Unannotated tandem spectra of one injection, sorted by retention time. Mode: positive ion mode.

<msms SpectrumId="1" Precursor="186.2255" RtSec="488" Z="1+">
<mass>186.2252 130.1616 119.9774 118.9699 57.0712 100.9690 74.0978 115.9562 116.9540 117.9619 142.9933 59.9418 117.9714 162.9721 147.8657 133.9673 68.0506</mass>
<ab>100 19 13 9 8 6 4 4 4 3 3 2 2 2 2 2 2</ab>
</msms>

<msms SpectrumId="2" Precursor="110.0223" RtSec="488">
<mass>87.0058 78.0003 96.0113</mass>
<ab>100 27 6</ab>
</msms>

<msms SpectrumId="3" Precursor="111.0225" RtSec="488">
<mass>88.0059 70.0666 97.0115 87.0057 93.0467 69.0461 83.0620 78.0001 69.0709 52.0733</mass>
<ab>100 69 56 24 17 11 10 8 8 6</ab>
</msms>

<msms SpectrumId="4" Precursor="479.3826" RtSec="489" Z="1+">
<mass>165.0943 443.3606 81.0714 149.0988 95.0874 137.0989 166.0975 205.1264 109.1033 164.0865 177.0946 479.3799 425.3472 69.0714 461.3668 67.0556 55.0556 387.2954 191.1104 119.0878 163.1150 123.1193</mass>
<ab>100 17 12 10 9 9 9 9 8 8 6 6 5 5 5 4 4 4 4 4 4 4</ab>
</msms>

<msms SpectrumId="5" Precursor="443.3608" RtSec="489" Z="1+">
<mass>165.0943 81.0714 443.3604 95.0873 149.0990 109.1034 205.1260 163.1147 67.0556 69.0713 177.0945 123.1192 137.0985 191.1102 55.0556 425.3483 83.0870 119.0879 97.1030 93.0716 121.1037 175.1151 57.0713</mass>
<ab>100 21 15 14 12 12 11 10 9 8 7 7 7 5 5 4 4 4 4 3 3 3 3</ab>
</msms>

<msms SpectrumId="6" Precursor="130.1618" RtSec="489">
<mass>130.1617 88.1138 87.0058 74.0978 57.0712 78.0003 113.9662 86.0980 84.0825 74.0250 86.0084</mass>
<ab>100 45 32 10 9 8 7 3 2 2 2</ab>
</msms>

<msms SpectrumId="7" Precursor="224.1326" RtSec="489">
<mass>113.9660 224.1326 93.0717 159.9722 141.9614 165.0577 79.0558 97.9706 121.0671 91.0560 72.9385 56.9436 131.9768 155.9780 58.0663 60.0821 200.9764 177.9604 119.0515 118.9448 182.9878 141.9377 95.0511</mass>
<ab>100 94 73 53 47 37 24 24 23 19 18 18 15 15 11 11 10 9 6 5 3 3 3</ab>
</msms>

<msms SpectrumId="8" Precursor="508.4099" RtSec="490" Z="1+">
<mass>445.3398 167.0735 165.0944 81.0716 95.0875 427.3226 109.1036 151.0787 149.0991 189.0950 69.0712 205.1270 83.0873 67.0557 123.1195 203.1106 137.1349 55.0556 165.0578 137.0618 207.1070 93.0716 57.0712 175.7908 159.1203 186.9872 149.0632 209.1935</mass>
<ab>100 75 58 30 27 27 26 21 20 15 13 12 10 10 10 9 7 7 7 6 6 5 5 5 5 5 5 5</ab>
</msms>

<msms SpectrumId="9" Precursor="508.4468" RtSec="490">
<mass>445.3394 167.0737 165.0947 81.0715 427.3227 95.0873 151.0779 109.1035 69.0713 149.0992 123.1194 205.1267 189.0948 207.1053 83.0872 93.0716 55.0555 57.0711 67.0558 137.0628 451.9197 107.0873 247.8015 97.1030 203.1105 137.1352 82.9588 94.0927</mass>
<ab>100 78 43 25 24 24 19 16 16 15 13 11 10 9 9 8 7 7 7 5 5 5 4 4 4 4 4 4</ab>
</msms>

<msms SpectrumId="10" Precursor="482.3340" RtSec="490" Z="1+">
<mass>341.3113 57.0712 71.0871 85.1029 95.0873 81.0714 57.0348 67.0556 69.0713 109.1035 55.0557 275.8601</mass>
<ab>100 28 16 12 10 9 8 6 6 5 4 3</ab>
</msms>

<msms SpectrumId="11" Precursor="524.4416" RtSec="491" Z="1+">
<mass>184.0770 86.0981 125.0023 165.0943 387.2964 60.0821 443.3605 81.0714 95.0874 205.1266</mass>
<ab>100 30 20 18 13 7 5 5 4 3</ab>
</msms>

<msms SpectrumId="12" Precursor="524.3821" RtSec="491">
<mass>184.0770 86.0981 165.0943 125.0024 387.2962 60.0822 524.3785 81.0715 443.3593 95.0874 425.3494 109.1033</mass>
<ab>100 28 21 17 16 6 5 4 4 4 3 3</ab>
</msms>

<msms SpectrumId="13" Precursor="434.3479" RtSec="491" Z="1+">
<mass>416.3362 137.0625 177.0946 136.0548 138.0704 398.3251 434.3465 81.0714 121.0672 150.0704 109.1035 108.0594 163.0789 175.0786 95.0874 149.0992 69.0713 109.0669 67.0555 79.0558 191.1101 55.0555 107.0876 123.1191 159.0839 149.0627 83.0872</mass>
<ab>100 67 45 25 24 20 13 11 10 9 9 8 6 6 6 6 5 4 4 4 3 3 3 3 3 3 3</ab>
</msms>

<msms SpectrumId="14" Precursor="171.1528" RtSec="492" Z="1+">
<mass>72.0458 89.0727 171.1525 83.0872 55.0556 100.1139</mass>
<ab>100 80 79 27 17 4</ab>
</msms>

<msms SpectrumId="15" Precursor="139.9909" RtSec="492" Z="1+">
<mass>58.0665 116.9741 83.0621 70.0664 69.0711 57.9362 55.0304 81.0462 94.9708</mass>
<ab>100 63 37 16 15 14 10 6 6</ab>
</msms>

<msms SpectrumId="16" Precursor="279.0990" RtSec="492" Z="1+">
<mass>279.0988 219.0612 149.0263 201.0502 173.0547 171.0386 273.8428 156.0038 105.0466</mass>
<ab>100 41 36 28 3 3 2 2 2</ab>
</msms>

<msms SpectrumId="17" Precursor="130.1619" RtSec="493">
<mass>130.1617 88.1139 87.0058 74.0979 78.0003 57.0713 113.9658 74.0252 96.0113 86.0980 84.0824</mass>
<ab>100 44 44 12 9 9 7 3 3 2 1</ab>
</msms>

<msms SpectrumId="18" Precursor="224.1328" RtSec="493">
<mass>113.9660 224.1325 93.0718 159.9723 141.9615 165.0579 79.0558 121.0673 91.0561 56.9437 131.9771 72.9387 97.9707 155.9777 58.0665 200.9759 177.9597 60.0821 119.0516 95.0510 137.9670 74.9541 114.9504 156.9852 105.0469 90.9495</mass>
<ab>100 96 73 62 54 40 25 23 21 21 21 17 16 15 12 11 8 8 7 5 4 4 4 3 3 3</ab>
</msms>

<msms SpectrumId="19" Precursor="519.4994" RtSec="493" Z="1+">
<mass>519.4985 123.1193 81.0715 446.4090 84.0824 95.0874 57.0712 67.0556 418.4106 380.3571 69.0713 58.0665 55.0557 83.0872 71.0871 417.8521 425.0703 439.5167 110.0622 79.0618 154.0890 199.7667 85.1030 126.9872 52.9390</mass>
<ab>100 60 29 18 11 8 6 6 6 5 5 5 3 3 3 3 3 3 2 2 2 2 2 2 2</ab>
</msms>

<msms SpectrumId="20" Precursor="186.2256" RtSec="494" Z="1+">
<mass>186.2253 130.1616 119.9776 118.9698 57.0712 74.0979 59.9418 100.9686 116.9542 115.9561 117.9623 116.9739 126.0939 134.9652 167.9480</mass>
<ab>100 20 11 9 8 4 4 3 3 3 2 2 2 2 2</ab>
</msms>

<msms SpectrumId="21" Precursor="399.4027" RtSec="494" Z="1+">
<mass>336.3324 319.3054 81.0715 95.0873 67.0556 83.0870 69.0713 109.1035 55.0556 301.2951 97.1033 93.0716 57.0713 123.1194 114.0938 119.0878 161.1364 135.1195 88.8697 147.1192 121.1034 111.1195 137.1354 291.8050 89.9152 71.0870 71.0504</mass>
<ab>100 53 34 30 22 22 21 16 16 16 10 9 8 8 7 6 6 6 6 6 6 5 5 5 5 5 4</ab>
</msms>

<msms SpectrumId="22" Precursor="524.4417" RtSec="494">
<mass>184.0770 165.0943 86.0981 461.3737 387.2944 125.0027 443.3605 81.0714 139.0778 69.0712 121.0672 425.3530 55.0555 67.0556 60.0821 95.0879 79.0556 104.1093 179.0741 83.0870 163.0779 120.9118 127.0777 438.0694 408.2558 330.8638 264.9322 57.0712</mass>
<ab>100 44 32 26 22 22 14 13 10 9 7 7 7 7 6 6 6 6 6 6 5 5 5 5 5 5 4 3</ab>
</msms>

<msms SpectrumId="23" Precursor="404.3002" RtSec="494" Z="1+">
<mass>151.0784 404.2994 150.0706 191.1101 386.2900 123.0833 122.0750 152.0858 95.0874 187.1152 164.0867 105.0719 173.0993 107.0511 121.0678 177.0947 135.0833</mass>
<ab>100 79 20 16 14 10 8 8 7 6 6 6 6 5 5 4 4</ab>
</msms>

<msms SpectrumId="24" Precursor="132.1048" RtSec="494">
<mass>86.0981 88.0060 89.0038 97.0115 98.0092 69.0713 115.9665</mass>
<ab>100 26 13 11 7 5 4</ab>
</msms>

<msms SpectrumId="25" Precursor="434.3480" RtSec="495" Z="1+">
<mass>416.3364 137.0625 177.0945 398.3254 136.0547 138.0703 434.3476 81.0715 150.0707 109.1033 121.0672 109.0671 163.0786 69.0713 108.0592 95.0875 191.1105 175.0791 67.0556 149.0994 149.0625</mass>
<ab>100 61 45 23 22 21 10 9 8 6 6 6 5 5 5 5 4 4 4 3 3</ab>
</msms>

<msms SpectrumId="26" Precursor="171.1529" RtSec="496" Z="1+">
<mass>171.1526 72.0459 89.0727 83.0872 55.0556 75.8739 160.9592 167.1250</mass>
<ab>100 99 91 28 22 3 3 3</ab>
</msms>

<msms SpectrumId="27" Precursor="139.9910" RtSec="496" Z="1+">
<mass>58.0666 116.9744 83.0620 70.0666 55.0305 57.9362 69.0713 97.0783 72.0823 59.9963 86.9802</mass>
<ab>100 57 32 15 13 11 9 8 8 6 5</ab>
</msms>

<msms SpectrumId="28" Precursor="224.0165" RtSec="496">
<mass>113.9661 93.0718 159.9725 141.9615 165.0580 97.9708 121.0672 91.0561 56.9436 79.0558 131.9768 200.9766 72.9386 155.9784 58.0665 177.9601 119.0516 60.0822 114.9505 156.9854 118.9450 182.9890 90.9496 96.9399 102.9502 95.0513 137.9670 73.0663</mass>
<ab>100 60 59 51 35 26 24 20 20 18 16 16 16 13 11 8 6 6 5 5 4 4 4 4 4 4 3 3</ab>
</msms>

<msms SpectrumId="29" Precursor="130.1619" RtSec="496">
<mass>130.1617 88.1139 87.0058 74.0979 113.9660 57.0713 78.0003 96.0114 74.0252 84.0825 86.0982</mass>
<ab>100 45 42 12 9 9 8 4 3 2 1</ab>
</msms>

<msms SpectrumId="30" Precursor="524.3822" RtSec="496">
<mass>104.1091 184.0771 86.0982 524.3815 125.0025 461.3721 60.0822 506.3693 121.0673 165.0946 139.0783 57.0713 71.0743 95.0873 81.0715 443.3596</mass>
<ab>100 90 54 32 26 16 15 7 6 6 6 5 4 4 3 3</ab>
</msms>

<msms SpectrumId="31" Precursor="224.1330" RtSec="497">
<mass>113.9660 224.1326 93.0718 159.9725 141.9614 165.0580 121.0672 97.9708 72.9386 131.9771 56.9436 91.0561 79.0558 155.9778 200.9763 58.0665 177.9601 119.0516 60.0821 156.9853 90.9495 137.9668 74.9544 96.9394 182.9898 95.0512 114.9507 105.0469</mass>
<ab>100 93 65 65 50 34 28 27 21 21 20 20 19 16 14 12 9 7 6 6 6 5 4 4 4 4 4 3</ab>
</msms>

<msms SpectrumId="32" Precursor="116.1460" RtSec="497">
<mass>116.1458 74.0979 98.0984 72.0822 70.0666 100.1141 81.0715 60.0456 57.0714</mass>
<ab>100 45 11 3 3 2 2 2 1</ab>
</msms>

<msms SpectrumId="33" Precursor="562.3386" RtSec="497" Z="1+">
<mass>104.1091 503.2612 562.3356 86.0981 60.0822 71.0742 262.1931 259.8481</mass>
<ab>100 26 17 16 4 3 3 3</ab>
</msms>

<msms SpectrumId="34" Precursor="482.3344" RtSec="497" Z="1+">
<mass>341.3115 62.0614 57.0713 71.0870 85.1029 310.3172 95.0875 98.9861 464.3225 421.2819 81.0715 155.0141 216.0676 67.0556 109.1032 57.0349 69.0713 482.3341</mass>
<ab>100 31 24 16 10 10 8 7 7 6 5 5 4 4 4 4 3 3</ab>
</msms>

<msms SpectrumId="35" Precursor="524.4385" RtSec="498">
<mass>104.1091 184.0770 86.0981 125.0024 60.0822 506.3706 71.0744 461.3717</mass>
<ab>100 89 48 25 15 8 5 3</ab>
</msms>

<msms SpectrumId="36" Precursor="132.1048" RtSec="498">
<mass>86.0981 88.0060 97.0117 89.0037 98.0091 69.0714 115.9664 72.0822</mass>
<ab>100 21 11 11 7 4 4 3</ab>
</msms>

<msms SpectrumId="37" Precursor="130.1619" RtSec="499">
<mass>130.1617 88.1138 87.0058 74.0979 57.0712 78.0004 113.9659 96.0113 74.0252 84.0824 70.0664 86.0080</mass>
<ab>100 44 36 13 11 7 5 3 2 2 1 1</ab>
</msms>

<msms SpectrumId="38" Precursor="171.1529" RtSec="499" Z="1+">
<mass>72.0459 171.1526 89.0728 83.0872 55.0556 100.1143</mass>
<ab>100 99 89 31 21 5</ab>
</msms>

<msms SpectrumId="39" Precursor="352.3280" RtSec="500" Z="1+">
<mass>335.3005 81.0716 95.0874 67.0557 57.0713 109.1032 352.3273 123.1193 69.0714 97.1033 83.0873 55.0557 93.0719 79.0558 127.1142 137.1356 133.1045 135.1197 121.0308 57.0347 119.9079 182.1303 82.0190</mass>
<ab>100 95 85 68 48 46 33 27 20 16 16 15 15 14 11 10 10 9 9 7 7 7 6</ab>
</msms>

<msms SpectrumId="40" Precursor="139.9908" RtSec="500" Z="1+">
<mass>58.0665 116.9743 83.0619 70.0665 57.9361 55.0305 72.0822 69.0715 123.0941 67.0741</mass>
<ab>100 56 28 15 12 10 6 6 6 5</ab>
</msms>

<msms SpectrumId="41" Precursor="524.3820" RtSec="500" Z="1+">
<mass>104.1090 184.0770 86.0981 524.3812 125.0023 60.0822 506.3707 71.0744 57.0712</mass>
<ab>100 88 46 38 23 14 8 5 3</ab>
</msms>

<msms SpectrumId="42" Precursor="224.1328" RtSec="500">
<mass>224.1325 113.9660 93.0718 159.9723 141.9614 165.0580 97.9708 79.0558 56.9437 121.0671 91.0559 155.9779 72.9386 131.9770 200.9759 58.0664 119.0516 177.9600 95.0510 90.9496 60.0822 156.9857 132.9615 84.9389 137.9664 114.9505 105.0468 102.9499</mass>
<ab>100 98 78 48 47 40 30 24 24 22 21 18 18 16 14 14 9 8 6 6 5 5 4 4 4 4 3 3</ab>
</msms>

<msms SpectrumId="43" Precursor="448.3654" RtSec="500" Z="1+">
<mass>151.0784 448.3640 430.3533 149.0985 191.1101 150.0705 189.0946 89.0614 412.3432 95.0875 152.0860 109.1036 57.0711 123.0827 69.0712 150.1022 122.0749 93.0715 135.0832 177.0951 230.1460 111.9906</mass>
<ab>100 40 29 19 18 14 13 10 8 8 7 7 7 6 6 6 5 5 5 4 4 4</ab>
</msms>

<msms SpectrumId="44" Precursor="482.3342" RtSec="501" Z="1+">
<mass>341.3117 62.0615 57.0713 71.0869 310.3167 85.1030 95.0875 421.2791 464.3195 155.0135 69.0713 81.0715 109.1033 98.9863 216.0671 83.0873 57.0349</mass>
<ab>100 28 22 17 12 12 9 6 6 5 5 5 5 5 4 3 3</ab>
</msms>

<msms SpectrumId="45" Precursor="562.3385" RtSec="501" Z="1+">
<mass>104.1090 503.2627 562.3398 86.0981 405.3515 453.4766 173.1138 348.8753 455.0932 155.1508 214.8451 355.8020 148.0384</mass>
<ab>100 25 22 20 6 5 5 5 5 5 4 4 4</ab>
</msms>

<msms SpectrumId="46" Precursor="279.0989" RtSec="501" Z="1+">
<mass>279.0988 219.0613 149.0265 201.0504 173.0549 53.9211</mass>
<ab>100 39 38 35 3 2</ab>
</msms>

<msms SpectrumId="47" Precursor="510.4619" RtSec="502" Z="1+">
<mass>149.0990 373.3152 191.1109 67.0559</mass>
<ab>100 14 7 6</ab>
</msms>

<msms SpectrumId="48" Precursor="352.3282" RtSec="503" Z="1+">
<mass>335.3008 81.0715 95.0875 67.0557 109.1035 352.3278 69.0713 57.0713 123.1194 83.0872 71.0871 55.0556 79.0559 93.0716 137.1352 97.1031 107.0878 121.1039 317.2911 55.0193 135.1198 161.1360 91.0559 141.1302 251.2041 119.0879 57.0349 133.1037</mass>
<ab>100 99 96 72 43 37 32 25 25 24 21 18 16 13 11 11 11 10 9 7 7 6 6 5 5 5 4 4</ab>
</msms>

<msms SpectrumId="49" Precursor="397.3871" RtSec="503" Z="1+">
<mass>352.3278 335.3009 81.0715 95.0874 67.0557 109.1034 83.0872 69.0714 123.1194 57.0712 55.0556 71.0870 137.1349 107.0878 93.0719 97.1032 121.1036 317.2911 79.0559 141.1303 135.1194 119.0880 55.0191 133.1039 131.0878 91.0561</mass>
<ab>100 87 55 50 42 25 14 14 14 12 9 9 8 8 8 7 6 5 5 5 5 5 4 4 3 3</ab>
</msms>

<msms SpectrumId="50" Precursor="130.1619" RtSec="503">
<mass>130.1617 88.1138 87.0058 74.0979 57.0713 113.9661 78.0002 74.0251 86.0980 96.0114</mass>
<ab>100 46 24 12 9 5 4 3 2 2</ab>
</msms>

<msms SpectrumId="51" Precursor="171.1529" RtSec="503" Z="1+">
<mass>171.1527 72.0459 89.0727 83.0872 55.0557 153.9494 100.1144</mass>
<ab>100 95 91 29 17 3 3</ab>
</msms>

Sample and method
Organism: Mus musculus
MS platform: Q Exactive
Project: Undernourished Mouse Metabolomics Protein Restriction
